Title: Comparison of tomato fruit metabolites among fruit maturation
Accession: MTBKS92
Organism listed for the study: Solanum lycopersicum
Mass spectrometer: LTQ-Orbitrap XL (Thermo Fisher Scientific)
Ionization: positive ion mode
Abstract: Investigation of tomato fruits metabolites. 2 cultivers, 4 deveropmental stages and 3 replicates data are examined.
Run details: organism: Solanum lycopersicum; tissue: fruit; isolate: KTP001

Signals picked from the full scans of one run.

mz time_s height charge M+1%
524.234 619 3.5e4 - -
159.102 621 7.4e4 - -
344.228 621 4.1e4 - -
235.175 621 3.6e4 - -
577.685 621 3.5e4 - -
335.134 623 7.7e4 - -
321.154 623 6.6e4 - -
338.181 623 5.4e4 - -
241.107 623 4.6e4 - -
334.140 623 4.3e4 - -
285.133 623 4.0e4 - -
235.185 623 3.5e4 - -
276.181 625 1.4e5 1 20
282.097 625 6.7e4 - -
370.171 625 6.4e4 - -
109.101 625 5.3e4 - -
577.744 625 3.5e4 - -
438.233 626 1.8e5 1 22
353.144 626 4.5e4 - -
177.112 626 3.8e4 - -
577.980 628 4.0e4 - -
327.061 630 6.8e4 - -
577.822 630 3.6e4 - -
321.192 632 5.5e4 - -
577.880 632 3.4e4 - -
406.207 634 7.8e4 - -
143.107 634 3.6e4 - -
209.117 636 1.2e5 1 24
283.118 636 8.9e4 - -
337.149 636 4.2e4 - -
806.308 636 4.1e4 - -
578.084 636 3.7e4 - -
382.207 636 3.5e4 - -
175.097 637 2.7e5 - -
157.086 637 1.6e5 - -
327.054 637 7.0e4 - -
607.235 637 4.0e4 - -
577.991 637 3.5e4 - -
578.176 637 3.4e4 - -
578.158 637 3.4e4 - -
436.342 639 6.3e4 - -
522.218 639 5.9e4 - -
578.075 639 4.3e4 - -
430.228 641 1.5e5 1 18
251.149 641 1.0e5 1 12
325.113 641 9.0e4 - -
199.306 641 6.7e4 - -
295.165 643 1.1e5 - -
195.065 645 4.3e4 - -
374.144 647 1.4e5 1 17
549.254 650 4.0e4 - -
578.143 650 3.9e4 - -
195.088 652 3.0e5 - -
406.171 652 4.1e4 - -
197.081 652 3.9e4 - -
227.091 652 3.4e4 - -
145.050 656 3.0e5 - -
202.090 656 6.0e4 - -
166.086 658 2.6e5 1 9
389.155 658 1.9e5 1 21
210.076 658 1.8e5 1 12
120.081 658 6.1e4 - -
457.112 658 5.5e4 - -
577.910 658 4.4e4 - -
285.133 660 1.0e5 - -
199.133 660 7.6e4 - -
224.074 660 3.7e4 - -
578.017 660 3.6e4 - -
362.181 661 2.2e5 1 18
183.102 661 1.4e5 1 8
445.182 661 1.0e5 1 18
577.870 661 3.9e4 - -
345.154 661 3.8e4 - -
276.181 663 1.1e5 1 15
145.122 663 3.5e4 - -
135.080 665 3.4e4 - -
187.123 667 7.7e4 - -
562.270 667 4.9e4 - -
327.093 667 4.8e4 - -
404.155 669 9.2e4 - -
195.088 671 2.8e5 - -
225.076 671 2.2e5 1 14
207.065 671 9.1e4 - -
698.250 671 6.7e4 1 31
179.070 671 5.4e4 - -
207.138 673 2.2e5 1 16
177.055 673 1.1e5 - -
327.106 673 5.6e4 - -
235.184 673 4.8e4 - -
577.901 673 3.8e4 - -
195.065 674 2.9e5 1 10
597.181 674 2.9e5 1 34
225.149 674 2.6e5 1 16
353.327 674 2.1e5 1 16
160.141 674 2.1e5 2 21
203.223 674 1.7e5 1 17
151.112 674 1.5e5 - -
357.118 674 8.0e4 - -
404.228 674 7.8e4 - -
432.259 674 7.2e4 1 21
